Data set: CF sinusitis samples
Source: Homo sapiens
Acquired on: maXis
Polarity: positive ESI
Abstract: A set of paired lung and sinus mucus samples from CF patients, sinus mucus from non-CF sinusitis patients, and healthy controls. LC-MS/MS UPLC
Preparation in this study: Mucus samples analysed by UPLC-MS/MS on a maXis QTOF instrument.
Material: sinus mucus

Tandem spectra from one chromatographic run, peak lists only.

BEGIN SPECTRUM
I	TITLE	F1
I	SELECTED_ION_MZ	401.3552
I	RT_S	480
# | mz | Abund %
1 | 118.927 | 20
2 | 125.008 | 15
3 | 126.003 | 12
4 | 134.096 | 14
5 | 136.933 | 16
6 | 147.131 | 15
7 | 194.005 | 14
8 | 244.085 | 20
9 | 254.914 | 14
10 | 262.907 | 15
11 | 283.268 | 15
12 | 288.896 | 14
13 | 316.925 | 15
14 | 319.207 | 12
15 | 332.884 | 17
16 | 337.222 | 14
17 | 343.202 | 16
18 | 344.333 | 100
19 | 345.340 | 24
20 | 346.395 | 11
21 | 399.214 | 13
22 | 399.322 | 12
END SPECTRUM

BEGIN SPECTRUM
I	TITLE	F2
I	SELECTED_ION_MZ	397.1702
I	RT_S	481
# | mz | Abund %
1 | 147.118 | 100
2 | 159.084 | 22
3 | 161.135 | 44
4 | 162.134 | 26
5 | 190.166 | 24
6 | 243.069 | 30
7 | 266.176 | 24
8 | 276.926 | 23
9 | 284.872 | 24
10 | 292.898 | 22
11 | 312.880 | 22
12 | 319.193 | 23
13 | 320.193 | 25
14 | 332.891 | 24
15 | 337.073 | 25
16 | 338.210 | 32
17 | 356.134 | 25
18 | 357.160 | 24
19 | 358.757 | 25
20 | 365.157 | 65
21 | 365.254 | 30
22 | 370.886 | 24
END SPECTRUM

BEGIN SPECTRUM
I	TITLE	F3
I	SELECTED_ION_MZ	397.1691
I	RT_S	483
# | mz | Abund %
1 | 133.104 | 15
2 | 147.117 | 100
3 | 148.117 | 17
4 | 156.138 | 15
5 | 189.174 | 16
6 | 194.934 | 14
7 | 230.931 | 24
8 | 262.066 | 17
9 | 285.167 | 16
10 | 293.178 | 15
11 | 322.229 | 26
12 | 337.198 | 23
13 | 338.129 | 20
14 | 339.217 | 17
15 | 342.881 | 16
16 | 345.215 | 16
17 | 350.933 | 16
18 | 356.141 | 15
19 | 357.145 | 17
20 | 365.143 | 16
21 | 367.651 | 15
22 | 368.880 | 16
END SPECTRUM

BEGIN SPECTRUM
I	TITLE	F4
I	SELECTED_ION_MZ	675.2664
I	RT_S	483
# | mz | Abund %
1 | 119.090 | 19
2 | 123.084 | 21
3 | 133.083 | 19
4 | 158.964 | 21
5 | 187.110 | 20
6 | 216.133 | 19
7 | 243.818 | 25
8 | 244.154 | 21
9 | 283.181 | 25
10 | 322.866 | 21
11 | 382.719 | 22
12 | 433.199 | 20
13 | 491.281 | 19
14 | 525.161 | 26
15 | 542.986 | 19
16 | 581.247 | 100
17 | 582.260 | 33
18 | 631.139 | 20
19 | 637.309 | 65
20 | 638.309 | 29
21 | 655.127 | 20
22 | 675.258 | 43
END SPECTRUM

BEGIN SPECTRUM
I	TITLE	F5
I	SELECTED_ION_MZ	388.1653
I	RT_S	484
# | mz | Abund %
1 | 147.117 | 91
2 | 162.951 | 57
3 | 205.089 | 64
4 | 225.887 | 45
5 | 237.096 | 46
6 | 249.912 | 41
7 | 250.863 | 40
8 | 264.267 | 40
9 | 294.905 | 48
10 | 306.152 | 36
11 | 323.932 | 38
12 | 336.894 | 47
13 | 339.903 | 36
14 | 340.751 | 36
15 | 342.944 | 39
16 | 345.218 | 70
17 | 346.228 | 43
18 | 347.251 | 37
19 | 363.224 | 100
20 | 365.266 | 46
21 | 373.197 | 44
22 | 386.180 | 37
END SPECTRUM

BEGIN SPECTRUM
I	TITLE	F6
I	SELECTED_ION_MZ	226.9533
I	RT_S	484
# | mz | Abund %
1 | 98.962 | 43
2 | 101.950 | 100
3 | 118.975 | 46
4 | 187.053 | 54
5 | 188.077 | 48
6 | 199.134 | 48
END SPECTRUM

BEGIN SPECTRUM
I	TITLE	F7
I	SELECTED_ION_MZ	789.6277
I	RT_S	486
# | mz | Abund %
1 | 109.074 | 18
2 | 123.945 | 13
3 | 131.067 | 13
4 | 138.100 | 17
5 | 147.101 | 14
6 | 184.077 | 100
7 | 185.080 | 24
8 | 187.113 | 14
9 | 285.181 | 15
10 | 295.195 | 15
11 | 371.204 | 16
12 | 395.228 | 14
13 | 417.248 | 17
14 | 450.995 | 15
15 | 603.529 | 14
16 | 605.554 | 41
17 | 606.554 | 36
18 | 635.803 | 14
19 | 722.113 | 14
20 | 786.604 | 32
21 | 787.607 | 23
22 | 789.631 | 37
END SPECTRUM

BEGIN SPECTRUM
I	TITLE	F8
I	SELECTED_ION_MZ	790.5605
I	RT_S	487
# | mz | Abund %
1 | 103.079 | 7
2 | 124.997 | 6
3 | 164.007 | 8
4 | 177.114 | 8
5 | 184.075 | 100
6 | 185.079 | 11
7 | 191.136 | 8
8 | 229.805 | 7
9 | 279.117 | 9
10 | 289.174 | 7
11 | 340.299 | 6
12 | 377.748 | 7
13 | 389.272 | 6
14 | 424.269 | 6
15 | 425.262 | 7
16 | 524.257 | 7
17 | 605.373 | 7
18 | 605.554 | 25
19 | 606.555 | 17
20 | 607.560 | 9
21 | 626.797 | 6
22 | 788.638 | 11
END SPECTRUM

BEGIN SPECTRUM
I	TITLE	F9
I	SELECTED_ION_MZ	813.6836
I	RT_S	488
# | mz | Abund %
1 | 124.080 | 9
2 | 124.995 | 8
3 | 147.104 | 10
4 | 158.104 | 10
5 | 160.105 | 10
6 | 177.112 | 10
7 | 184.074 | 100
8 | 191.147 | 8
9 | 199.094 | 8
10 | 208.000 | 12
11 | 253.151 | 10
12 | 293.171 | 9
13 | 420.870 | 8
14 | 431.271 | 11
15 | 626.254 | 10
16 | 627.529 | 11
17 | 671.204 | 9
18 | 718.747 | 9
19 | 751.537 | 12
20 | 753.535 | 8
21 | 811.604 | 10
22 | 813.690 | 9
END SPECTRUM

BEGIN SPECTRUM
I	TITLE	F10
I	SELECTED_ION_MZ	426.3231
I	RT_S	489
# | mz | Abund %
1 | 185.136 | 44
2 | 194.088 | 53
3 | 203.908 | 40
4 | 211.946 | 48
5 | 224.099 | 52
6 | 224.931 | 47
7 | 229.075 | 53
8 | 235.072 | 53
9 | 282.900 | 49
10 | 288.920 | 43
11 | 327.229 | 62
12 | 336.875 | 48
13 | 337.217 | 45
14 | 342.859 | 48
15 | 371.135 | 53
16 | 376.284 | 58
17 | 379.866 | 50
18 | 385.262 | 48
19 | 385.289 | 47
20 | 396.800 | 59
21 | 417.341 | 53
22 | 417.821 | 100
END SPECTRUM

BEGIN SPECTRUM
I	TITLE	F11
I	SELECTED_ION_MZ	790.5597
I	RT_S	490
# | mz | Abund %
1 | 124.997 | 9
2 | 146.981 | 16
3 | 151.094 | 11
4 | 158.094 | 12
5 | 166.088 | 9
6 | 178.120 | 12
7 | 183.213 | 9
8 | 184.076 | 100
9 | 185.074 | 24
10 | 186.076 | 16
11 | 265.164 | 9
12 | 266.189 | 10
13 | 385.230 | 11
14 | 398.248 | 9
15 | 520.336 | 10
16 | 558.308 | 10
17 | 605.557 | 27
18 | 606.555 | 10
19 | 616.713 | 10
20 | 701.163 | 9
21 | 756.171 | 9
22 | 788.629 | 9
END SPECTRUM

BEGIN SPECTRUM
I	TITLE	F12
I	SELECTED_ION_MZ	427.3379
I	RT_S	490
# | mz | Abund %
1 | 90.975 | 30
2 | 108.999 | 28
3 | 162.951 | 26
4 | 183.992 | 26
5 | 198.968 | 29
6 | 297.213 | 28
7 | 299.178 | 30
8 | 300.195 | 28
9 | 313.198 | 33
10 | 314.132 | 29
11 | 315.124 | 27
12 | 324.864 | 27
13 | 328.223 | 27
14 | 331.213 | 29
15 | 343.128 | 27
16 | 350.858 | 31
17 | 357.224 | 26
18 | 367.239 | 30
19 | 374.255 | 40
20 | 381.260 | 31
21 | 385.242 | 28
22 | 427.342 | 100
END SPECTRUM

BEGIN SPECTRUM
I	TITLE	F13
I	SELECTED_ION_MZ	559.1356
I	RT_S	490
# | mz | Abund %
1 | 191.122 | 12
2 | 240.917 | 13
3 | 287.086 | 12
4 | 301.212 | 26
5 | 312.887 | 12
6 | 327.182 | 12
7 | 330.893 | 12
8 | 346.703 | 15
9 | 348.911 | 12
10 | 372.129 | 14
11 | 385.293 | 20
12 | 402.853 | 17
13 | 424.864 | 13
14 | 443.797 | 18
15 | 450.826 | 12
16 | 455.185 | 14
17 | 478.202 | 13
18 | 500.704 | 14
19 | 501.386 | 18
20 | 513.157 | 12
21 | 515.237 | 12
22 | 559.134 | 100
END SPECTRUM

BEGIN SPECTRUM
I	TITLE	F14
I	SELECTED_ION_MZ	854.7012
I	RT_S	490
# | mz | Abund %
1 | 104.108 | 27
2 | 124.082 | 21
3 | 135.086 | 27
4 | 145.091 | 30
5 | 147.099 | 27
6 | 172.099 | 20
7 | 184.073 | 100
8 | 260.168 | 24
9 | 315.181 | 23
10 | 326.067 | 18
11 | 331.719 | 25
12 | 401.185 | 26
13 | 427.152 | 18
14 | 504.360 | 35
15 | 534.855 | 18
16 | 629.146 | 19
17 | 637.404 | 18
18 | 647.068 | 19
19 | 648.435 | 17
20 | 668.763 | 20
21 | 702.861 | 17
22 | 796.593 | 19
END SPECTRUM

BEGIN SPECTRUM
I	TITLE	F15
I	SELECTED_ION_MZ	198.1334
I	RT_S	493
# | mz | Abund %
1 | 114.094 | 4
2 | 128.951 | 17
3 | 129.028 | 23
4 | 134.938 | 9
5 | 138.953 | 49
6 | 140.959 | 24
7 | 150.962 | 20
8 | 156.966 | 100
9 | 158.969 | 18
10 | 174.977 | 41
11 | 176.984 | 28
12 | 194.988 | 18
END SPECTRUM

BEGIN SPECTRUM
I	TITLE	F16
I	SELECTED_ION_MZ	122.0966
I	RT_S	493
# | mz | Abund %
1 | 92.049 | 48
2 | 106.068 | 100
3 | 107.074 | 57
4 | 108.070 | 50
5 | 122.093 | 50
END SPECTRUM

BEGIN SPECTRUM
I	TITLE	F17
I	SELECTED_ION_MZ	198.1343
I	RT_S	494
# | mz | Abund %
1 | 97.993 | 49
2 | 128.951 | 33
3 | 130.126 | 33
4 | 138.953 | 33
5 | 139.945 | 43
6 | 140.960 | 35
7 | 149.010 | 47
8 | 156.960 | 79
9 | 158.972 | 82
10 | 159.109 | 42
11 | 170.960 | 11
12 | 174.973 | 88
13 | 175.978 | 32
14 | 176.981 | 100
15 | 178.218 | 14
16 | 180.952 | 13
17 | 194.989 | 33
18 | 195.956 | 28
END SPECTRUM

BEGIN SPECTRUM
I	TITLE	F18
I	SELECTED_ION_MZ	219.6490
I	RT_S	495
# | mz | Abund %
1 | 98.975 | 66
2 | 100.991 | 49
3 | 109.103 | 21
4 | 111.114 | 34
5 | 112.990 | 95
6 | 120.004 | 24
7 | 131.002 | 88
8 | 131.070 | 8
9 | 133.131 | 8
10 | 134.996 | 18
11 | 143.933 | 27
12 | 144.003 | 29
13 | 149.013 | 100
14 | 151.004 | 19
15 | 151.021 | 24
16 | 158.052 | 23
17 | 162.940 | 24
18 | 166.029 | 28
19 | 167.030 | 27
20 | 202.116 | 12
END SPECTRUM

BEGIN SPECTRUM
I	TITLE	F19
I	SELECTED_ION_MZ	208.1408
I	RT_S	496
# | mz | Abund %
1 | 97.971 | 29
2 | 112.989 | 14
3 | 113.996 | 29
4 | 122.948 | 34
5 | 123.042 | 42
6 | 125.985 | 29
7 | 128.017 | 26
8 | 131.002 | 66
9 | 132.004 | 27
10 | 144.004 | 14
11 | 147.121 | 28
12 | 149.016 | 100
13 | 156.069 | 40
14 | 186.966 | 31
15 | 188.056 | 28
END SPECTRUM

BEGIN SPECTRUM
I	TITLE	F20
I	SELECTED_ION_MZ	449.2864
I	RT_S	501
# | mz | Abund %
1 | 107.083 | 50
2 | 107.969 | 39
3 | 158.934 | 38
4 | 187.998 | 56
5 | 214.169 | 37
6 | 216.933 | 48
7 | 230.928 | 46
8 | 269.025 | 51
9 | 294.700 | 51
10 | 324.233 | 41
11 | 329.249 | 54
12 | 336.886 | 41
13 | 345.248 | 63
14 | 346.240 | 49
15 | 362.055 | 41
16 | 372.252 | 48
17 | 377.272 | 45
18 | 381.291 | 100
19 | 397.268 | 44
20 | 414.140 | 37
21 | 417.317 | 47
22 | 417.825 | 44
END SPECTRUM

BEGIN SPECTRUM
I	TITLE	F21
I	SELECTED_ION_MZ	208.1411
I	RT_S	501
# | mz | Abund %
1 | 98.979 | 31
2 | 131.003 | 100
3 | 132.005 | 51
4 | 149.010 | 55
5 | 152.011 | 20
6 | 158.966 | 44
7 | 168.030 | 50
8 | 176.982 | 40
9 | 188.148 | 46
END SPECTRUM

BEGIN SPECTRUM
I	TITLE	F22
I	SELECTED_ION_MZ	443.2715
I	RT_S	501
# | mz | Abund %
1 | 123.084 | 9
2 | 131.003 | 11
3 | 133.033 | 11
4 | 149.017 | 7
5 | 175.039 | 8
6 | 176.067 | 9
7 | 178.032 | 7
8 | 235.130 | 8
9 | 238.093 | 10
10 | 312.149 | 8
11 | 323.227 | 94
12 | 324.232 | 22
13 | 341.239 | 100
14 | 341.317 | 8
15 | 342.240 | 36
16 | 359.250 | 86
17 | 360.247 | 23
18 | 363.252 | 9
19 | 377.261 | 12
20 | 378.272 | 11
21 | 383.245 | 8
22 | 398.789 | 9
END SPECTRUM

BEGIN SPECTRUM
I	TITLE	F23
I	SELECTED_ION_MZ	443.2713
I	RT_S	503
# | mz | Abund %
1 | 130.999 | 7
2 | 149.013 | 6
3 | 177.006 | 8
4 | 184.068 | 7
5 | 243.132 | 8
6 | 250.258 | 6
7 | 254.127 | 7
8 | 257.150 | 7
9 | 290.122 | 8
10 | 303.199 | 7
11 | 323.228 | 68
12 | 324.229 | 10
13 | 341.137 | 6
14 | 341.239 | 100
15 | 341.357 | 7
16 | 342.242 | 12
17 | 343.244 | 7
18 | 344.265 | 7
19 | 359.249 | 86
20 | 360.247 | 14
21 | 373.278 | 7
22 | 377.259 | 12
END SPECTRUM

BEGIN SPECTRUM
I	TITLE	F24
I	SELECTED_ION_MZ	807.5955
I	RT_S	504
# | mz | Abund %
1 | 90.975 | 2
2 | 184.075 | 14
3 | 203.170 | 2
4 | 243.945 | 3
5 | 308.919 | 2
6 | 341.297 | 2
7 | 381.202 | 2
8 | 381.301 | 100
9 | 382.305 | 24
10 | 383.308 | 5
11 | 403.280 | 5
12 | 404.284 | 2
13 | 409.753 | 2
14 | 444.279 | 2
15 | 445.272 | 3
16 | 447.273 | 6
17 | 447.839 | 2
18 | 449.285 | 5
19 | 450.294 | 3
20 | 625.512 | 2
21 | 747.484 | 2
22 | 807.606 | 3
END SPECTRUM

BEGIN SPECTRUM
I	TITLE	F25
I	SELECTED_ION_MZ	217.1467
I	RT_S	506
# | mz | Abund %
1 | 98.974 | 22
2 | 109.103 | 22
3 | 112.991 | 21
4 | 113.854 | 11
5 | 121.103 | 17
6 | 131.001 | 100
7 | 149.014 | 47
8 | 157.962 | 24
9 | 160.924 | 26
10 | 201.150 | 16
END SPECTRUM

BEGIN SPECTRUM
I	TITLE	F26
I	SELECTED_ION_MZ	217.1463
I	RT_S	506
# | mz | Abund %
1 | 98.976 | 71
2 | 112.990 | 55
3 | 131.003 | 100
4 | 132.105 | 17
5 | 136.926 | 19
6 | 146.969 | 46
7 | 149.005 | 32
8 | 160.988 | 43
9 | 165.975 | 19
10 | 177.120 | 27
END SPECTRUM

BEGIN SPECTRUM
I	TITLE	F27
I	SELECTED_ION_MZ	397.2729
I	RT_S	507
# | mz | Abund %
1 | 97.098 | 26
2 | 112.027 | 94
3 | 131.001 | 100
4 | 135.116 | 28
5 | 149.009 | 55
6 | 163.078 | 34
7 | 184.073 | 24
8 | 194.935 | 31
9 | 194.999 | 27
10 | 218.083 | 31
11 | 219.131 | 28
12 | 223.047 | 64
13 | 254.159 | 40
14 | 323.224 | 58
15 | 341.243 | 36
16 | 342.244 | 57
17 | 359.245 | 55
18 | 360.258 | 24
19 | 360.859 | 24
20 | 367.273 | 27
21 | 369.293 | 33
22 | 380.320 | 24
END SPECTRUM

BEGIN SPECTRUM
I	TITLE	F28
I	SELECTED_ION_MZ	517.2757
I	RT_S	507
# | mz | Abund %
1 | 90.977 | 31
2 | 124.118 | 31
3 | 133.101 | 30
4 | 158.974 | 54
5 | 235.130 | 34
6 | 245.153 | 24
7 | 284.694 | 36
8 | 315.223 | 33
9 | 320.905 | 31
10 | 322.882 | 44
11 | 338.810 | 29
12 | 342.152 | 31
13 | 363.192 | 30
14 | 381.299 | 100
15 | 382.302 | 33
16 | 400.854 | 34
17 | 401.847 | 28
18 | 420.331 | 24
19 | 424.835 | 31
20 | 431.325 | 24
21 | 507.765 | 31
22 | 515.404 | 70
END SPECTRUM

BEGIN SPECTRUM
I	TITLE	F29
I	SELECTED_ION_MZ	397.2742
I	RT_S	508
# | mz | Abund %
1 | 112.030 | 100
2 | 113.097 | 40
3 | 149.017 | 43
4 | 156.146 | 33
5 | 167.025 | 34
6 | 190.960 | 44
7 | 192.959 | 44
8 | 194.941 | 34
9 | 209.073 | 40
10 | 223.043 | 41
11 | 226.909 | 44
12 | 242.285 | 31
13 | 244.916 | 37
14 | 290.892 | 36
15 | 295.192 | 44
16 | 309.098 | 36
17 | 319.186 | 40
18 | 324.219 | 43
19 | 331.219 | 40
20 | 341.235 | 72
21 | 373.143 | 40
22 | 387.268 | 43
END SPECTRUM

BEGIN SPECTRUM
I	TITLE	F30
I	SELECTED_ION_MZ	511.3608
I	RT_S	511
# | mz | Abund %
1 | 152.062 | 12
2 | 153.058 | 17
3 | 223.135 | 13
4 | 238.905 | 21
5 | 242.000 | 13
6 | 249.922 | 16
7 | 255.089 | 17
8 | 258.031 | 14
9 | 275.927 | 15
10 | 278.914 | 12
11 | 307.152 | 20
12 | 323.220 | 13
13 | 325.167 | 20
14 | 381.307 | 15
15 | 382.820 | 17
16 | 388.264 | 16
17 | 407.841 | 15
18 | 410.248 | 13
19 | 421.801 | 13
20 | 448.804 | 13
21 | 465.136 | 15
22 | 511.365 | 100
END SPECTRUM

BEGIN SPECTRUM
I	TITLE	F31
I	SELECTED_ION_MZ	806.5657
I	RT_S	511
# | mz | Abund %
1 | 115.078 | 17
2 | 133.085 | 20
3 | 146.983 | 15
4 | 184.073 | 100
5 | 185.079 | 15
6 | 200.140 | 20
7 | 202.122 | 17
8 | 339.199 | 28
9 | 404.861 | 18
10 | 424.261 | 20
11 | 465.235 | 18
12 | 598.727 | 20
13 | 623.492 | 31
14 | 681.795 | 15
15 | 713.820 | 15
16 | 736.511 | 17
17 | 745.481 | 29
18 | 746.461 | 15
19 | 747.495 | 35
20 | 803.575 | 18
21 | 804.558 | 48
22 | 806.570 | 55
END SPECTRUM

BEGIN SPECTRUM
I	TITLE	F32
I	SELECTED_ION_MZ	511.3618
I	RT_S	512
# | mz | Abund %
1 | 111.041 | 19
2 | 133.090 | 15
3 | 134.991 | 15
4 | 140.098 | 20
5 | 220.940 | 11
6 | 222.900 | 14
7 | 254.276 | 11
8 | 264.908 | 14
9 | 282.860 | 15
10 | 330.882 | 15
11 | 360.746 | 13
12 | 364.817 | 15
13 | 377.222 | 11
14 | 381.282 | 15
15 | 412.210 | 20
16 | 427.193 | 12
17 | 433.286 | 12
18 | 437.210 | 13
19 | 454.828 | 18
20 | 485.160 | 11
21 | 495.237 | 18
22 | 511.363 | 100
END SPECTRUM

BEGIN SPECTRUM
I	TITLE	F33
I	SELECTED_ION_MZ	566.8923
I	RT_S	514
# | mz | Abund %
1 | 147.999 | 36
2 | 158.961 | 36
3 | 207.064 | 38
4 | 207.141 | 45
5 | 220.943 | 34
6 | 226.954 | 100
7 | 241.196 | 34
8 | 326.171 | 47
9 | 362.920 | 38
10 | 366.012 | 44
11 | 381.307 | 37
12 | 430.833 | 44
13 | 458.850 | 36
14 | 480.830 | 35
15 | 496.257 | 44
16 | 500.798 | 52
17 | 502.835 | 41
18 | 510.379 | 48
19 | 514.262 | 38
20 | 523.783 | 37
21 | 552.217 | 49
22 | 565.323 | 54
END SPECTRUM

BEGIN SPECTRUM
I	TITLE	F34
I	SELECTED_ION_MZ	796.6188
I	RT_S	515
# | mz | Abund %
1 | 121.103 | 42
2 | 145.122 | 48
3 | 161.111 | 42
4 | 174.124 | 45
5 | 184.076 | 100
6 | 199.100 | 44
7 | 207.132 | 51
8 | 214.134 | 58
9 | 231.155 | 57
10 | 266.160 | 58
11 | 341.729 | 57
12 | 345.958 | 59
13 | 430.916 | 50
14 | 435.310 | 51
15 | 437.922 | 48
16 | 466.889 | 51
17 | 490.285 | 47
18 | 623.373 | 50
19 | 679.723 | 54
20 | 690.773 | 58
21 | 713.698 | 52
22 | 794.611 | 61
END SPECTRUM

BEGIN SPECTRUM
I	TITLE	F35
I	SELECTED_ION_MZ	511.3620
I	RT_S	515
# | mz | Abund %
1 | 179.066 | 16
2 | 184.971 | 16
3 | 200.949 | 20
4 | 219.181 | 13
5 | 279.123 | 12
6 | 288.923 | 29
7 | 316.996 | 15
8 | 317.801 | 18
9 | 360.840 | 18
10 | 361.854 | 15
11 | 363.184 | 15
12 | 377.887 | 14
13 | 382.828 | 21
14 | 397.260 | 14
15 | 405.790 | 17
16 | 422.803 | 20
17 | 446.821 | 20
18 | 464.368 | 15
19 | 468.813 | 17
20 | 469.788 | 30
21 | 490.298 | 14
22 | 511.364 | 100
END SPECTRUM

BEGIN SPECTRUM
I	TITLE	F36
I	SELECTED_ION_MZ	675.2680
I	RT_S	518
# | mz | Abund %
1 | 109.076 | 22
2 | 140.959 | 20
3 | 147.102 | 28
4 | 177.106 | 23
5 | 178.120 | 22
6 | 187.113 | 25
7 | 288.930 | 25
8 | 302.202 | 23
9 | 304.941 | 20
10 | 329.252 | 20
11 | 335.230 | 22
12 | 368.697 | 29
13 | 379.246 | 26
14 | 407.151 | 45
15 | 490.876 | 20
16 | 502.287 | 20
17 | 519.824 | 26
18 | 571.796 | 20
19 | 577.516 | 21
20 | 592.074 | 25
21 | 673.335 | 20
22 | 675.272 | 100
END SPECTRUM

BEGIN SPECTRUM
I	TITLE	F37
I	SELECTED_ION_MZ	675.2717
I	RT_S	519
# | mz | Abund %
1 | 133.087 | 32
2 | 195.107 | 42
3 | 213.121 | 36
4 | 215.148 | 30
5 | 216.142 | 28
6 | 219.137 | 36
7 | 229.808 | 31
8 | 244.154 | 30
9 | 253.822 | 30
10 | 265.168 | 30
11 | 270.977 | 27
12 | 315.181 | 28
13 | 336.932 | 27
14 | 397.887 | 27
15 | 403.244 | 40
16 | 424.848 | 27
17 | 428.840 | 27
18 | 459.275 | 29
19 | 482.293 | 29
20 | 521.313 | 30
21 | 671.885 | 31
22 | 675.266 | 100
END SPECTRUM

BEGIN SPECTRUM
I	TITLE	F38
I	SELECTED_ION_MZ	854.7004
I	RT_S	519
# | mz | Abund %
1 | 147.098 | 14
2 | 184.074 | 100
3 | 185.076 | 14
4 | 203.113 | 15
5 | 207.150 | 12
6 | 208.001 | 21
7 | 279.233 | 10
8 | 283.188 | 10
9 | 321.683 | 11
10 | 336.930 | 10
11 | 353.158 | 11
12 | 361.222 | 9
13 | 393.248 | 15
14 | 504.336 | 10
15 | 553.934 | 12
16 | 554.797 | 9
17 | 586.866 | 10
18 | 722.808 | 12
19 | 727.578 | 9
20 | 776.666 | 10
21 | 785.566 | 10
22 | 799.444 | 10
END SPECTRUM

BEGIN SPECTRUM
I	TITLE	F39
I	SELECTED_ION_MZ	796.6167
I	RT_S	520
# | mz | Abund %
1 | 133.083 | 40
2 | 145.091 | 52
3 | 173.119 | 32
4 | 177.111 | 33
5 | 182.027 | 35
6 | 184.076 | 100
7 | 195.113 | 39
8 | 226.952 | 60
9 | 258.166 | 32
10 | 258.825 | 44
11 | 281.689 | 38
12 | 283.258 | 34
13 | 305.240 | 35
14 | 360.209 | 33
15 | 441.306 | 33
16 | 503.831 | 43
17 | 583.385 | 45
18 | 613.564 | 35
19 | 665.278 | 44
20 | 725.565 | 34
21 | 735.521 | 57
22 | 737.554 | 84
END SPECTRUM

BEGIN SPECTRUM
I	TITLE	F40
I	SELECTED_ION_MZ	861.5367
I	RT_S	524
# | mz | Abund %
1 | 113.135 | 20
2 | 118.080 | 32
3 | 123.091 | 26
4 | 147.107 | 23
5 | 167.981 | 26
6 | 174.105 | 32
7 | 184.079 | 31
8 | 189.119 | 22
9 | 198.132 | 24
10 | 242.927 | 26
11 | 373.235 | 24
12 | 420.857 | 20
13 | 454.171 | 21
14 | 542.499 | 26
15 | 599.510 | 20
16 | 600.774 | 23
17 | 666.478 | 42
18 | 670.879 | 21
19 | 725.562 | 100
20 | 726.556 | 41
21 | 727.569 | 30
22 | 797.644 | 21
END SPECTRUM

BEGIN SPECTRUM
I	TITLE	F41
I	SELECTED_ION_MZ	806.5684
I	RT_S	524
# | mz | Abund %
1 | 116.114 | 14
2 | 146.090 | 14
3 | 146.980 | 26
4 | 147.991 | 14
5 | 184.074 | 100
6 | 197.791 | 17
7 | 207.124 | 13
8 | 207.998 | 13
9 | 222.131 | 17
10 | 281.192 | 14
11 | 318.202 | 14
12 | 417.772 | 17
13 | 490.244 | 14
14 | 534.885 | 19
15 | 595.712 | 14
16 | 606.770 | 21
17 | 621.526 | 13
18 | 624.517 | 15
19 | 648.770 | 13
20 | 804.545 | 29
21 | 804.666 | 13
22 | 806.565 | 28
END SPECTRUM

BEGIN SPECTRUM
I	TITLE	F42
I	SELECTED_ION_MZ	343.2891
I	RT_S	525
# | mz | Abund %
1 | 95.956 | 5
2 | 124.995 | 50
3 | 140.958 | 52
4 | 166.160 | 59
5 | 184.079 | 99
6 | 195.105 | 34
7 | 226.915 | 47
8 | 232.923 | 37
9 | 236.931 | 24
10 | 262.926 | 43
11 | 263.023 | 24
12 | 264.272 | 100
13 | 264.303 | 21
14 | 264.938 | 18
15 | 265.268 | 34
16 | 266.134 | 14
17 | 267.047 | 24
18 | 300.167 | 40
19 | 313.117 | 21
20 | 340.197 | 28
END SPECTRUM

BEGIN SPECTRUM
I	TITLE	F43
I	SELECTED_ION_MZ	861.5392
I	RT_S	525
# | mz | Abund %
1 | 158.092 | 20
2 | 185.079 | 16
3 | 208.004 | 17
4 | 215.142 | 23
5 | 237.164 | 24
6 | 271.145 | 16
7 | 345.189 | 20
8 | 391.210 | 19
9 | 438.780 | 25
10 | 520.491 | 17
11 | 524.827 | 16
12 | 600.531 | 24
13 | 666.499 | 54
14 | 667.507 | 20
15 | 718.299 | 22
16 | 725.559 | 100
17 | 726.561 | 67
18 | 727.569 | 19
19 | 729.270 | 21
20 | 796.492 | 18
21 | 796.621 | 21
22 | 813.517 | 20
END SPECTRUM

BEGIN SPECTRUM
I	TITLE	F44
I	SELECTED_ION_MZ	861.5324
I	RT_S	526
# | mz | Abund %
1 | 150.078 | 27
2 | 165.102 | 25
3 | 180.109 | 26
4 | 184.079 | 23
5 | 226.951 | 23
6 | 249.173 | 23
7 | 280.262 | 23
8 | 289.177 | 26
9 | 341.166 | 26
10 | 351.212 | 30
11 | 385.281 | 24
12 | 518.508 | 23
13 | 666.482 | 50
14 | 668.263 | 24
15 | 716.876 | 26
16 | 725.560 | 88
17 | 726.562 | 100
18 | 726.644 | 41
19 | 727.560 | 42
20 | 729.232 | 23
21 | 793.565 | 25
22 | 858.726 | 31
END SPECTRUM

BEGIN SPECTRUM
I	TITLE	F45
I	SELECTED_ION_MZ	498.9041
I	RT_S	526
# | mz | Abund %
1 | 129.988 | 25
2 | 158.966 | 57
3 | 226.952 | 100
4 | 227.957 | 27
5 | 251.169 | 27
6 | 255.118 | 25
7 | 276.063 | 19
8 | 276.937 | 20
9 | 287.106 | 20
10 | 294.952 | 22
11 | 312.093 | 25
12 | 322.864 | 19
13 | 357.122 | 19
14 | 362.922 | 29
15 | 371.753 | 21
16 | 372.267 | 24
17 | 405.910 | 25
18 | 437.281 | 19
19 | 439.381 | 19
20 | 464.844 | 18
21 | 479.400 | 23
22 | 496.873 | 21
END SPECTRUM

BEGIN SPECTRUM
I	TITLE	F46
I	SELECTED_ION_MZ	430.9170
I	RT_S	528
# | mz | Abund %
1 | 139.002 | 9
2 | 146.981 | 11
3 | 158.965 | 9
4 | 176.064 | 11
5 | 254.911 | 9
6 | 278.911 | 9
7 | 280.305 | 12
8 | 300.893 | 9
9 | 301.897 | 11
10 | 319.186 | 9
11 | 325.126 | 10
12 | 341.229 | 10
13 | 341.843 | 13
14 | 343.206 | 10
15 | 366.865 | 9
16 | 367.197 | 10
17 | 372.367 | 100
18 | 373.370 | 45
19 | 374.364 | 9
20 | 376.704 | 9
21 | 410.176 | 10
22 | 429.318 | 10
END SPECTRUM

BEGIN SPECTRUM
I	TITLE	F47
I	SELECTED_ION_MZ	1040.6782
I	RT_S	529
# | mz | Abund %
1 | 156.096 | 36
2 | 419.214 | 44
3 | 519.484 | 31
4 | 520.517 | 43
5 | 524.184 | 51
6 | 536.506 | 100
7 | 537.508 | 36
8 | 554.530 | 48
9 | 725.563 | 47
10 | 726.564 | 34
11 | 766.572 | 38
12 | 776.644 | 45
13 | 835.696 | 33
14 | 881.641 | 47
15 | 891.674 | 38
16 | 906.629 | 33
17 | 920.307 | 40
18 | 924.502 | 40
19 | 932.646 | 37
20 | 935.785 | 36
21 | 952.658 | 45
22 | 1022.698 | 33
END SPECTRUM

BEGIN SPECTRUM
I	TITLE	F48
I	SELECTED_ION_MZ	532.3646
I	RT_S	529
# | mz | Abund %
1 | 133.088 | 15
2 | 175.004 | 23
3 | 179.117 | 13
4 | 262.930 | 17
5 | 267.064 | 17
6 | 276.940 | 21
7 | 292.898 | 15
8 | 327.936 | 16
9 | 330.911 | 17
10 | 336.766 | 17
11 | 371.266 | 22
12 | 380.282 | 18
13 | 380.771 | 13
14 | 402.853 | 18
15 | 410.837 | 16
16 | 467.276 | 17
17 | 468.800 | 14
18 | 484.275 | 19
19 | 493.105 | 21
20 | 529.254 | 13
21 | 530.445 | 16
22 | 532.364 | 100
END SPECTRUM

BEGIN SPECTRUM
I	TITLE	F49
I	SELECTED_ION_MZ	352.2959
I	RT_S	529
# | mz | Abund %
1 | 97.104 | 5
2 | 113.079 | 6
3 | 122.099 | 7
4 | 125.001 | 10
5 | 131.095 | 7
6 | 143.008 | 7
7 | 166.067 | 5
8 | 184.075 | 100
9 | 185.077 | 7
10 | 186.082 | 5
11 | 205.198 | 5
12 | 221.977 | 6
13 | 222.226 | 7
14 | 222.908 | 5
15 | 225.101 | 5
16 | 226.957 | 5
17 | 239.062 | 6
18 | 256.271 | 5
19 | 257.268 | 6
20 | 264.270 | 60
21 | 265.273 | 24
22 | 350.188 | 7
END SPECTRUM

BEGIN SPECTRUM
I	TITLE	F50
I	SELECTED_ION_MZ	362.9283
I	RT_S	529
# | mz | Abund %
1 | 135.007 | 37
2 | 158.965 | 100
3 | 200.076 | 51
4 | 226.950 | 46
5 | 235.900 | 42
6 | 297.165 | 37
7 | 300.881 | 38
8 | 313.135 | 34
9 | 341.232 | 53
10 | 342.071 | 35
11 | 350.180 | 53
12 | 355.920 | 56
13 | 361.237 | 58
END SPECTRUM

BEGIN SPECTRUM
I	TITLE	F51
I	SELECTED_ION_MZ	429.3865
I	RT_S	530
# | mz | Abund %
1 | 90.975 | 6
2 | 120.085 | 4
3 | 134.091 | 4
4 | 149.063 | 5
5 | 156.940 | 3
6 | 158.964 | 11
7 | 163.017 | 4
8 | 180.056 | 5
9 | 184.081 | 4
10 | 199.997 | 4
11 | 207.998 | 5
12 | 226.959 | 5
13 | 278.911 | 3
14 | 316.858 | 5
15 | 322.862 | 3
16 | 341.232 | 5
17 | 342.856 | 3
18 | 372.365 | 100
19 | 373.368 | 36
20 | 373.989 | 3
21 | 374.373 | 13
22 | 427.292 | 4
END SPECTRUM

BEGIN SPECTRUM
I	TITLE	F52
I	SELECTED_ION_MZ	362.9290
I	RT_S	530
# | mz | Abund %
1 | 158.965 | 100
2 | 160.045 | 52
3 | 226.951 | 39
4 | 230.058 | 53
5 | 240.060 | 37
6 | 267.913 | 37
7 | 278.186 | 44
8 | 283.868 | 25
9 | 289.140 | 56
10 | 295.315 | 25
11 | 300.893 | 65
12 | 303.227 | 41
13 | 304.298 | 38
14 | 306.152 | 37
15 | 319.161 | 49
16 | 323.236 | 52
17 | 358.289 | 21
18 | 359.239 | 35
19 | 360.357 | 40
20 | 361.241 | 54
21 | 361.277 | 53
END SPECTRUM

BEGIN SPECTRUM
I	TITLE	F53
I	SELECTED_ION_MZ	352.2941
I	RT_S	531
# | mz | Abund %
1 | 125.000 | 11
2 | 157.145 | 5
3 | 184.075 | 100
4 | 184.114 | 6
5 | 185.079 | 7
6 | 194.191 | 5
7 | 208.214 | 7
8 | 219.101 | 6
9 | 239.246 | 7
10 | 240.920 | 7
11 | 250.123 | 5
12 | 256.268 | 5
13 | 257.268 | 6
14 | 264.268 | 52
15 | 265.270 | 9
16 | 266.271 | 5
17 | 291.256 | 4
18 | 313.110 | 5
19 | 331.303 | 6
20 | 341.240 | 6
21 | 350.042 | 9
22 | 350.183 | 5
END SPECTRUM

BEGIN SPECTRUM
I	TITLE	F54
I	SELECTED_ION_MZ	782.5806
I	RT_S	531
# | mz | Abund %
1 | 97.028 | 7
2 | 125.002 | 5
3 | 131.107 | 7
4 | 133.085 | 6
5 | 158.956 | 6
6 | 180.117 | 7
7 | 184.075 | 100
8 | 185.082 | 6
9 | 201.153 | 5
10 | 253.163 | 6
11 | 287.231 | 6
12 | 337.285 | 5
13 | 446.329 | 5
14 | 482.835 | 7
15 | 528.838 | 6
16 | 551.291 | 5
17 | 597.413 | 6
18 | 666.483 | 7
19 | 713.533 | 5
20 | 721.476 | 5
21 | 778.587 | 6
22 | 782.592 | 10
END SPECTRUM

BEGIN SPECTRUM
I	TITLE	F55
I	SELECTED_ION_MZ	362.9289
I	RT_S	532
# | mz | Abund %
1 | 121.103 | 16
2 | 123.076 | 20
3 | 158.965 | 100
4 | 159.150 | 14
5 | 207.138 | 15
6 | 209.070 | 15
7 | 226.948 | 37
8 | 232.052 | 16
9 | 243.104 | 14
10 | 261.187 | 16
11 | 264.267 | 12
12 | 285.282 | 21
13 | 289.184 | 19
14 | 294.939 | 12
15 | 300.881 | 16
16 | 317.201 | 13
17 | 323.234 | 27
18 | 341.241 | 23
19 | 342.253 | 16
20 | 359.224 | 15
21 | 359.255 | 16
22 | 361.275 | 26
END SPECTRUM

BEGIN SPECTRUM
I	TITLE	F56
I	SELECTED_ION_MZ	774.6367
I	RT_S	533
# | mz | Abund %
1 | 102.065 | 14
2 | 154.094 | 16
3 | 177.117 | 16
4 | 180.107 | 17
5 | 184.073 | 100
6 | 191.128 | 14
7 | 193.133 | 14
8 | 195.132 | 14
9 | 201.121 | 16
10 | 249.173 | 15
11 | 283.272 | 15
12 | 331.205 | 21
13 | 413.273 | 16
14 | 430.925 | 14
15 | 449.969 | 14
16 | 502.006 | 16
17 | 522.595 | 15
18 | 684.833 | 14
19 | 725.576 | 36
20 | 771.610 | 14
21 | 772.621 | 20
22 | 774.646 | 46
END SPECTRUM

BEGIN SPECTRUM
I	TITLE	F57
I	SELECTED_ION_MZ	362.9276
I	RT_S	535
# | mz | Abund %
1 | 90.977 | 31
2 | 155.175 | 35
3 | 158.965 | 66
4 | 161.157 | 23
5 | 169.154 | 34
6 | 183.049 | 23
7 | 216.051 | 30
8 | 222.912 | 23
9 | 226.951 | 100
10 | 231.176 | 26
11 | 236.111 | 41
12 | 271.181 | 37
13 | 300.893 | 40
14 | 301.838 | 11
15 | 301.899 | 39
16 | 308.744 | 30
17 | 328.245 | 17
18 | 341.238 | 33
19 | 343.165 | 34
20 | 358.350 | 7
21 | 361.146 | 28
END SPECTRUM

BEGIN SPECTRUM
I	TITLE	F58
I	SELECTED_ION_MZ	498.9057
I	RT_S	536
# | mz | Abund %
1 | 137.005 | 15
2 | 156.143 | 17
3 | 158.965 | 52
4 | 164.126 | 14
5 | 179.109 | 11
6 | 208.947 | 11
7 | 226.955 | 100
8 | 227.950 | 14
9 | 230.931 | 11
10 | 251.128 | 12
11 | 300.881 | 20
12 | 318.859 | 14
13 | 325.155 | 10
14 | 371.764 | 17
15 | 411.875 | 11
16 | 412.840 | 13
17 | 413.180 | 11
18 | 428.115 | 13
19 | 445.379 | 15
20 | 477.315 | 10
21 | 497.320 | 15
22 | 497.370 | 12
END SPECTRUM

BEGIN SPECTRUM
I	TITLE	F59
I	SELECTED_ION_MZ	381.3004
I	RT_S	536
# | mz | Abund %
1 | 107.969 | 100
2 | 123.045 | 51
3 | 136.936 | 53
4 | 139.004 | 41
5 | 145.105 | 39
6 | 158.966 | 38
7 | 242.056 | 68
8 | 254.883 | 43
9 | 273.151 | 32
10 | 277.158 | 31
11 | 295.192 | 32
12 | 321.223 | 57
13 | 332.212 | 41
14 | 341.236 | 25
15 | 365.323 | 37
16 | 379.184 | 54
END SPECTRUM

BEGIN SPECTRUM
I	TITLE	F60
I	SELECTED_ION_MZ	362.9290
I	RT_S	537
# | mz | Abund %
1 | 146.935 | 20
2 | 158.964 | 100
3 | 159.067 | 9
4 | 161.152 | 25
5 | 162.060 | 20
6 | 163.052 | 20
7 | 165.975 | 7
8 | 181.088 | 23
9 | 193.050 | 19
10 | 209.145 | 12
11 | 226.950 | 24
12 | 278.904 | 20
13 | 300.882 | 38
14 | 301.880 | 17
15 | 320.271 | 19
16 | 320.296 | 28
17 | 358.851 | 10
18 | 359.156 | 25
19 | 361.178 | 28
20 | 361.226 | 19
END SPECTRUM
